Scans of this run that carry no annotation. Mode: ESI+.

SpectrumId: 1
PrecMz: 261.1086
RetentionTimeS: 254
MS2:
165.672 (79)
261.107 (999)

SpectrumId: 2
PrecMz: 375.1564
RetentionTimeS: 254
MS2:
149.055 (999)
207.033 (145)
233.078 (87)
273.076 (206)
282.997 (138)
315.132 (105)
332.740 (46)

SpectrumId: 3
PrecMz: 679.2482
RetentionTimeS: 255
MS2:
337.102 (445)
338.096 (73)
365.054 (35)
365.135 (999)
366.076 (22)
366.137 (207)
367.143 (37)

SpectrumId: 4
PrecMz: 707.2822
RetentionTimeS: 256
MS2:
160.998 (40)
197.003 (27)
215.013 (23)
223.073 (26)
249.043 (32)
267.040 (32)
285.031 (25)
337.080 (29)
337.115 (132)
338.121 (34)
353.055 (28)
359.195 (22)
365.038 (25)
365.135 (999)
365.198 (31)
365.684 (22)
366.003 (31)
366.144 (166)
367.048 (27)
367.149 (27)
376.954 (23)
380.992 (23)
390.051 (22)
390.099 (23)
407.037 (21)
407.061 (30)
407.979 (21)
408.031 (35)
408.060 (22)
409.040 (55)
409.072 (34)
410.023 (21)
413.050 (64)
419.106 (30)
485.035 (23)
705.157 (50)

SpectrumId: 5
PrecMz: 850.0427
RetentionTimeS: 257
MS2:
141.096 (149)
236.945 (189)
243.094 (143)
311.011 (117)
318.917 (115)
329.983 (140)
337.102 (258)
338.122 (112)
345.949 (152)
371.073 (135)
407.048 (169)
409.054 (186)
411.933 (212)
431.954 (97)
445.140 (166)
450.012 (115)
452.955 (155)
526.973 (140)
537.178 (112)
543.989 (177)
563.966 (240)
609.312 (126)
639.315 (149)
651.213 (189)
652.588 (100)
675.992 (155)
727.244 (155)
807.786 (143)
807.946 (352)
808.001 (999)
808.972 (97)
809.009 (155)
810.029 (115)
846.936 (140)
847.936 (109)
850.045 (338)

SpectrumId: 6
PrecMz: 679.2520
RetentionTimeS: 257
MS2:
337.104 (551)
338.108 (78)
365.014 (22)
365.135 (999)
366.140 (221)
367.138 (42)

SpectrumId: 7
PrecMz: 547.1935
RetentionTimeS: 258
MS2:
130.970 (22)
233.081 (165)
337.004 (40)
337.041 (70)
337.103 (999)
338.101 (212)

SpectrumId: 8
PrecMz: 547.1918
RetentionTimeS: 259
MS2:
105.036 (21)
163.071 (28)
201.034 (21)
211.067 (20)
233.075 (124)
234.080 (22)
235.098 (21)
286.120 (25)
295.045 (20)
311.191 (29)
321.222 (25)
336.906 (29)
336.999 (22)
337.103 (999)
338.019 (25)
338.109 (310)
339.099 (51)
370.983 (32)
409.049 (24)

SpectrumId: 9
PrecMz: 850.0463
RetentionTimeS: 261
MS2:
105.033 (192)
173.981 (132)
189.199 (180)
228.911 (209)
233.087 (132)
243.983 (175)
245.936 (155)
278.886 (106)
299.925 (143)
336.959 (120)
337.099 (143)
337.910 (120)
366.131 (177)
391.097 (117)
403.936 (109)
416.916 (206)
421.138 (166)
462.695 (166)
471.014 (117)
484.021 (106)
495.300 (117)
518.972 (137)
563.983 (166)
635.317 (192)
637.307 (166)
638.325 (140)
644.099 (120)
675.989 (212)
751.947 (160)
791.263 (163)
807.942 (292)
808.015 (999)
808.988 (298)
809.044 (117)
848.006 (112)
850.050 (218)

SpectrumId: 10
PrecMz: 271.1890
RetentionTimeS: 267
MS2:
82.868 (46)
149.059 (354)
211.097 (114)
223.202 (143)
251.197 (173)
253.171 (194)
271.190 (999)

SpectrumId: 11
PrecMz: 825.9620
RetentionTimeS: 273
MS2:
233.082 (463)
235.169 (473)
243.898 (526)
245.892 (999)
247.884 (357)
263.905 (547)
266.971 (410)
267.973 (736)
272.947 (410)
296.989 (484)
299.923 (494)
315.908 (389)
337.082 (704)
337.879 (379)
339.900 (473)
365.096 (484)
365.140 (368)
379.213 (473)
428.003 (578)
433.893 (400)
469.925 (631)
480.929 (442)
491.984 (725)
513.020 (410)
516.034 (410)
561.913 (368)
574.125 (431)
581.980 (368)
584.893 (431)
585.011 (547)
662.172 (379)
664.974 (473)
666.146 (484)
693.935 (599)
694.984 (379)
821.790 (578)

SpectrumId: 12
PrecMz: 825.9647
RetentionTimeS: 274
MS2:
243.904 (148)
246.879 (105)
249.023 (190)
254.924 (102)
295.912 (122)
310.880 (153)
314.158 (97)
336.881 (108)
337.892 (142)
338.112 (105)
339.851 (148)
340.881 (122)
342.989 (116)
355.052 (159)
366.942 (122)
371.080 (125)
378.954 (179)
405.008 (145)
413.931 (136)
421.912 (153)
435.093 (102)
451.855 (102)
469.920 (148)
482.691 (119)
501.085 (119)
534.897 (156)
543.180 (125)
562.871 (125)
581.755 (105)
581.889 (153)
638.290 (105)
665.378 (97)
679.933 (114)
693.944 (114)
822.046 (145)
825.965 (999)

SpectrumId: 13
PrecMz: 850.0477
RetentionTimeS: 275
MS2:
208.919 (165)
227.919 (224)
245.932 (172)
258.960 (200)
299.894 (105)
304.891 (186)
311.261 (144)
342.914 (200)
348.996 (165)
350.976 (231)
373.075 (102)
391.033 (175)
407.068 (175)
413.257 (144)
451.897 (144)
461.949 (203)
494.884 (161)
501.066 (133)
507.136 (133)
510.402 (147)
517.911 (165)
531.053 (130)
540.963 (207)
566.941 (140)
583.988 (112)
592.055 (130)
635.252 (116)
655.972 (123)
672.871 (116)
675.967 (144)
695.994 (102)
731.300 (112)
807.997 (999)
808.995 (242)
848.126 (137)
850.041 (680)

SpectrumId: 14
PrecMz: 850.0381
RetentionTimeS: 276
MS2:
233.079 (120)
245.946 (117)
283.007 (113)
296.993 (103)
298.984 (117)
299.932 (326)
317.040 (148)
317.948 (161)
321.173 (175)
324.967 (117)
340.985 (179)
360.936 (110)
366.119 (130)
371.211 (158)
375.220 (158)
383.753 (130)
394.044 (134)
404.930 (134)
462.050 (134)
515.363 (134)
528.195 (203)
546.874 (237)
563.977 (175)
564.349 (113)
583.962 (137)
620.290 (127)
634.564 (124)
637.295 (141)
637.329 (127)
675.963 (240)
676.968 (124)
807.862 (196)
807.924 (309)
808.001 (999)
809.000 (165)
850.042 (251)

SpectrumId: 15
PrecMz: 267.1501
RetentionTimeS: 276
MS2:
124.076 (415)
161.052 (443)
184.048 (782)
184.117 (622)
212.099 (999)
265.149 (471)
267.152 (377)

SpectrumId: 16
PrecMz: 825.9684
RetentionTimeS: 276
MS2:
235.947 (96)
239.109 (117)
246.029 (159)
247.824 (85)
247.932 (98)
253.913 (157)
253.996 (128)
260.854 (101)
265.901 (244)
270.929 (135)
319.895 (133)
322.080 (117)
337.905 (101)
338.111 (144)
339.855 (159)
355.910 (88)
362.837 (112)
377.084 (96)
407.056 (120)
408.143 (138)
416.917 (175)
450.888 (96)
515.197 (88)
525.970 (133)
527.155 (165)
533.042 (112)
569.161 (104)
581.883 (106)
590.209 (183)
619.980 (141)
637.355 (112)
653.043 (88)
689.358 (88)
749.072 (101)
800.942 (90)
825.969 (999)

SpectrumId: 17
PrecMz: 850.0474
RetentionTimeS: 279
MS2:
165.071 (224)
225.908 (265)
246.919 (141)
249.162 (158)
249.910 (166)
280.926 (158)
289.897 (199)
289.949 (278)
299.905 (299)
313.135 (211)
322.930 (274)
339.930 (162)
357.942 (166)
376.968 (216)
392.060 (211)
394.015 (149)
407.067 (178)
432.954 (137)
451.905 (166)
479.034 (307)
481.008 (145)
486.857 (145)
495.956 (182)
563.983 (170)
574.007 (162)
609.262 (282)
645.108 (187)
656.940 (232)
656.977 (158)
658.018 (145)
665.113 (220)
675.909 (137)
676.028 (141)
807.949 (821)
808.012 (999)
850.043 (373)

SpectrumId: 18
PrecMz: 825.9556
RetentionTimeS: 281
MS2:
161.086 (192)
226.997 (211)
255.075 (147)
263.901 (153)
264.886 (211)
267.052 (82)
268.131 (168)
269.051 (131)
321.938 (223)
358.940 (140)
359.874 (107)
363.930 (82)
365.141 (134)
371.079 (147)
379.922 (110)
390.095 (171)
411.937 (125)
508.987 (147)
517.060 (101)
520.834 (113)
543.960 (119)
581.940 (113)
581.972 (107)
583.948 (116)
609.325 (119)
612.258 (95)
624.983 (150)
691.044 (144)
693.846 (98)
694.005 (165)
694.984 (131)
695.953 (229)
696.945 (95)
765.106 (122)
788.236 (92)
825.962 (999)

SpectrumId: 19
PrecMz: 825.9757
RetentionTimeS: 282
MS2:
195.102 (573)
243.894 (718)
245.890 (406)
247.886 (437)
252.933 (676)
262.900 (385)
264.860 (510)
266.885 (676)
272.949 (385)
298.989 (646)
342.922 (427)
358.891 (354)
365.132 (291)
365.172 (739)
407.065 (999)
431.174 (593)
461.138 (427)
470.873 (437)
470.929 (354)
486.156 (344)
512.265 (406)
512.921 (510)
533.070 (364)
547.306 (344)
562.895 (437)
572.035 (406)
575.248 (385)
581.925 (469)
595.221 (364)
693.958 (604)
696.933 (333)
785.925 (344)
805.920 (354)
821.927 (510)
822.017 (396)
823.022 (469)

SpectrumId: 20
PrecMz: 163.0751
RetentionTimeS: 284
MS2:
105.033 (436)
163.074 (999)

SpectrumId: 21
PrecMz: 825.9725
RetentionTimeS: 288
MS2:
160.979 (131)
167.936 (109)
175.106 (63)
197.054 (122)
245.888 (129)
267.041 (109)
283.048 (120)
290.892 (140)
292.939 (79)
338.107 (156)
345.034 (63)
362.943 (93)
365.111 (109)
389.166 (163)
405.104 (93)
406.026 (75)
419.894 (129)
430.991 (109)
438.033 (77)
449.891 (77)
548.926 (97)
549.019 (86)
565.409 (116)
581.887 (140)
581.937 (131)
596.103 (75)
614.110 (77)
615.062 (143)
616.974 (168)
632.127 (75)
632.994 (70)
693.943 (77)
713.939 (66)
764.198 (66)
806.075 (77)
825.975 (999)

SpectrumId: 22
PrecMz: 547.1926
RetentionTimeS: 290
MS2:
233.072 (102)
234.079 (48)
235.135 (27)
247.928 (37)
265.019 (33)
336.987 (22)
337.047 (55)
337.104 (999)
338.064 (57)
338.103 (167)
339.101 (66)
340.095 (24)
407.060 (32)
443.016 (21)
511.110 (35)
515.166 (35)

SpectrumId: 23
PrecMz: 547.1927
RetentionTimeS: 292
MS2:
101.021 (25)
233.079 (144)
234.087 (34)
248.921 (27)
248.940 (25)
272.030 (29)
337.011 (24)
337.104 (999)
338.066 (47)
338.102 (159)
339.109 (21)
341.227 (32)

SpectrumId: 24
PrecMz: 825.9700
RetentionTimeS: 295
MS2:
185.028 (97)
241.918 (123)
244.858 (195)
245.851 (256)
245.894 (350)
250.912 (105)
265.903 (76)
270.928 (87)
285.069 (126)
311.918 (133)
328.954 (162)
337.109 (220)
352.041 (170)
365.083 (242)
386.936 (94)
435.051 (108)
469.802 (123)
469.827 (94)
508.954 (90)
509.142 (61)
514.995 (155)
531.956 (119)
542.031 (97)
564.730 (130)
583.902 (141)
613.298 (76)
638.343 (94)
655.067 (94)
673.926 (162)
683.080 (166)
687.029 (148)
693.955 (173)
822.039 (270)
822.165 (126)
823.312 (61)
825.977 (999)

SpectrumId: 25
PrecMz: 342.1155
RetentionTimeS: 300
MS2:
83.083 (32)
105.036 (193)
139.959 (35)
149.055 (22)
163.037 (21)
163.076 (999)
164.082 (83)
184.106 (53)
185.120 (46)
211.097 (35)
212.093 (34)
212.114 (35)
213.084 (23)
242.017 (22)
256.058 (28)
267.956 (25)
268.097 (328)
269.023 (23)
269.097 (74)
280.024 (28)
280.061 (55)
286.103 (25)
304.031 (21)
329.055 (34)
331.230 (25)
333.105 (49)
340.107 (28)
340.137 (25)

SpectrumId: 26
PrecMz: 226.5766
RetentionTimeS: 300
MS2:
82.978 (960)
118.962 (250)
127.115 (903)
164.120 (999)
181.086 (999)
182.098 (768)
209.167 (960)
220.995 (692)

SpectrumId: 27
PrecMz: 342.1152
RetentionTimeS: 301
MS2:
105.036 (175)
106.015 (33)
157.884 (27)
163.036 (54)
163.076 (999)
163.807 (23)
164.074 (84)
184.095 (26)
212.103 (32)
213.111 (26)
256.045 (41)
256.064 (27)
264.001 (30)
268.046 (27)
268.082 (146)
268.103 (183)
269.107 (89)
281.062 (23)
282.043 (26)
286.106 (60)
288.013 (26)
298.083 (21)
316.080 (85)
329.033 (33)
334.098 (31)
340.037 (40)

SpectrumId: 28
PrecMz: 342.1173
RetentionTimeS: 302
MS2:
104.998 (38)
105.019 (58)
105.039 (121)
106.041 (27)
156.186 (26)
163.031 (47)
163.076 (999)
164.033 (27)
164.075 (129)
184.088 (27)
240.100 (33)
249.092 (21)
280.064 (26)
319.104 (31)
335.194 (24)
340.065 (22)
340.113 (25)

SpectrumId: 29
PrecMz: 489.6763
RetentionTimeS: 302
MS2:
105.037 (384)
213.054 (113)
213.123 (190)
228.029 (108)
242.031 (120)
242.116 (146)
250.062 (128)
258.078 (310)
260.078 (159)
261.895 (115)
268.026 (146)
268.095 (999)
269.095 (341)
276.030 (108)
276.088 (213)
278.001 (120)
280.068 (648)
295.098 (125)
298.071 (400)
316.087 (387)
324.057 (174)
333.119 (182)
334.086 (487)
343.054 (133)
343.103 (228)
346.075 (113)
360.084 (143)
371.098 (190)
373.127 (146)
379.098 (115)
388.091 (223)
390.224 (149)
399.019 (125)
409.050 (118)
474.126 (123)
475.105 (279)

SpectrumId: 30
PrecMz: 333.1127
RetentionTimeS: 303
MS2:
105.036 (109)
133.088 (34)
149.034 (144)
149.059 (999)
149.879 (21)
150.049 (78)
165.064 (55)
184.099 (29)
212.008 (65)
215.022 (42)
240.031 (33)
240.059 (34)
268.082 (238)
268.105 (198)
276.084 (82)
280.987 (23)
286.117 (31)
292.079 (51)
293.198 (57)
294.113 (57)
298.065 (87)
300.084 (62)
303.175 (31)
306.070 (35)
308.097 (52)
315.126 (24)
316.018 (44)
316.077 (66)

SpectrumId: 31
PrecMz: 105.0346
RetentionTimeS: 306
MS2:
104.978 (166)
105.032 (999)
105.076 (151)

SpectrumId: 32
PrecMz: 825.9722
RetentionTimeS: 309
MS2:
247.883 (390)
254.925 (479)
271.894 (450)
275.902 (360)
292.935 (509)
321.897 (310)
337.109 (999)
337.897 (559)
357.907 (440)
359.878 (350)
378.892 (320)
411.374 (629)
437.052 (429)
457.176 (479)
464.975 (370)
469.909 (609)
486.937 (629)
499.908 (400)
514.940 (479)
515.029 (440)
515.150 (360)
527.045 (440)
527.135 (350)
530.142 (340)
547.961 (350)
559.942 (390)
561.914 (450)
579.921 (350)
580.258 (370)
581.903 (420)
582.146 (529)
636.849 (310)
705.182 (599)
788.970 (500)
789.310 (429)
822.939 (390)

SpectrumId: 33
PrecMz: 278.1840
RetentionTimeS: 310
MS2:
95.073 (228)
105.070 (237)
160.984 (206)
163.074 (228)
191.079 (237)
204.092 (171)
215.018 (210)
231.111 (202)
231.920 (197)
233.110 (153)
233.139 (999)
259.213 (241)
264.999 (188)

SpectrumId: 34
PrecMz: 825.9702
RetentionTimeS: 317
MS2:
197.927 (138)
243.893 (117)
244.981 (142)
254.918 (271)
266.899 (170)
269.057 (150)
279.097 (186)
337.107 (133)
355.907 (138)
399.100 (202)
431.947 (182)
435.068 (166)
509.093 (198)
514.922 (162)
535.019 (57)
542.509 (44)
543.479 (73)
543.990 (49)
579.908 (89)
581.949 (352)
609.317 (230)
686.135 (105)
693.906 (235)
694.976 (170)
711.941 (154)
741.114 (89)
745.535 (150)
777.913 (271)
787.068 (186)
821.825 (65)
825.962 (999)

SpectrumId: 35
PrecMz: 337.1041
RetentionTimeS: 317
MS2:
335.682 (5)
336.034 (7)
336.119 (106)
336.797 (5)
337.105 (999)

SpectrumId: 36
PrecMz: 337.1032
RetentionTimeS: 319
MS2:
331.212 (5)
337.103 (999)

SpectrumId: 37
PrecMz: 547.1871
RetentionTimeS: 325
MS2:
233.041 (28)
233.080 (240)
234.058 (22)
234.089 (29)
298.857 (36)
307.093 (28)
336.127 (51)
336.995 (30)
337.104 (999)
338.113 (223)
339.108 (28)
355.095 (38)
407.036 (31)
419.080 (23)

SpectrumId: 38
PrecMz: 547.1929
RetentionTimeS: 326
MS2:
166.995 (24)
233.002 (20)
233.049 (39)
233.078 (194)
234.009 (33)
245.935 (21)
261.117 (23)
336.113 (23)
336.912 (25)
337.028 (52)
337.100 (999)
338.109 (211)
339.109 (50)
504.313 (30)
506.291 (27)

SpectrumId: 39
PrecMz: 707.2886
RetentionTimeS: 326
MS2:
197.012 (52)
198.004 (73)
243.087 (37)
245.016 (44)
251.040 (28)
262.961 (36)
267.019 (63)
287.048 (52)
308.177 (32)
337.102 (114)
350.203 (31)
365.134 (999)
366.031 (34)
366.131 (301)
367.143 (51)
370.766 (21)
390.044 (54)
394.030 (47)
398.095 (32)
407.047 (60)
408.076 (34)
409.038 (69)
409.090 (33)
410.042 (21)
419.113 (23)
420.033 (51)
420.134 (42)
492.200 (40)
517.187 (38)
578.150 (27)
625.357 (30)
635.597 (68)
676.722 (28)
687.131 (34)
690.935 (41)

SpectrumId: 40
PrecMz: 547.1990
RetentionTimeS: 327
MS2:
163.077 (22)
233.077 (156)
248.847 (22)
266.995 (22)
331.954 (29)
336.127 (37)
336.993 (34)
337.103 (999)
338.052 (48)
338.109 (208)
340.110 (41)
365.021 (23)

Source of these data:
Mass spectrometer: maXis
Study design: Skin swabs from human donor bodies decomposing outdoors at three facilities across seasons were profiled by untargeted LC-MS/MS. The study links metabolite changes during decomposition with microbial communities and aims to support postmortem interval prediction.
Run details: method: reverse phase C18, positive ESI, maXis II; run type: pooled QC
Data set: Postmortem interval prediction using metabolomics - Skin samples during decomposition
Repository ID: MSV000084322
